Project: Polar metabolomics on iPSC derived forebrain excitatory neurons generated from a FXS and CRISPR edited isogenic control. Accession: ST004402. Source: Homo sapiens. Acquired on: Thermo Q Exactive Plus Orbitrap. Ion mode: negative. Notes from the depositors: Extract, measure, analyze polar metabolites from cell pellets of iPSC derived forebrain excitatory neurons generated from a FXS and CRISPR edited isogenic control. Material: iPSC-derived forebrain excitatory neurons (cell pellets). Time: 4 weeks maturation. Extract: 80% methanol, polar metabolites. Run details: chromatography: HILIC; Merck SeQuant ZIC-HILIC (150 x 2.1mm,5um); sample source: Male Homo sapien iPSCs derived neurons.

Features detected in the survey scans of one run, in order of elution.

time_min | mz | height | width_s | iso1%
10.12 | 94.971 | 4.4e4 | 58 | -
10.12 | 149.054 | 4.3e4 | 13 | -
10.12 | 108.032 | 4.0e4 | 15 | -
10.12 | 391.967 | 3.4e4 | 10 | -
10.12 | 282.021 | 3.2e4 | 12 | -
10.12 | 165.040 | 3.2e4 | 9 | -
10.12 | 153.030 | 3.2e4 | 6 | -
10.14 | 207.014 | 1.4e5 | 16 | -
10.14 | 421.066 | 1.3e5 | 12 | 15
10.14 | 196.012 | 1.0e5 | 10 | -
10.14 | 96.978 | 9.7e4 | 6 | -
10.14 | 143.035 | 4.9e4 | 15 | -
10.14 | 258.978 | 4.3e4 | 13 | -
10.14 | 356.955 | 3.7e4 | 12 | -
10.14 | 201.089 | 3.5e4 | 9 | -
10.14 | 158.054 | 3.4e4 | 9 | -
10.15 | 311.169 | 1.3e5 | 36 | -
10.17 | 361.089 | 4.4e4 | 13 | -
10.17 | 293.990 | 3.3e4 | 10 | -
10.19 | 117.020 | 9.0e4 | 13 | -
10.19 | 506.992 | 8.4e4 | 19 | -
10.19 | 156.066 | 4.0e4 | 7 | -
10.19 | 141.066 | 3.4e4 | 7 | -
10.22 | 403.999 | 6.3e4 | 12 | -
10.22 | 423.162 | 4.8e4 | 29 | -
10.22 | 176.082 | 4.4e4 | 16 | -
10.22 | 187.097 | 3.4e4 | 28 | -
10.22 | 94.040 | 3.2e4 | 9 | -
10.24 | 74.992 | 6.1e4 | 30 | -
10.24 | 189.051 | 5.4e4 | 9 | -
10.24 | 409.146 | 4.9e4 | 29 | -
10.24 | 582.019 | 4.4e4 | 12 | -
10.24 | 172.070 | 3.6e4 | 15 | -
10.24 | 147.055 | 3.5e4 | 15 | -
10.24 | 158.081 | 3.3e4 | 10 | -
10.25 | 396.054 | 2.4e5 | 10 | 14
10.27 | 462.060 | 2.2e5 | 9 | 13
10.27 | 272.089 | 1.8e5 | 11 | 14
10.27 | 317.099 | 7.1e4 | 9 | -
10.27 | 386.064 | 6.6e4 | 10 | 13
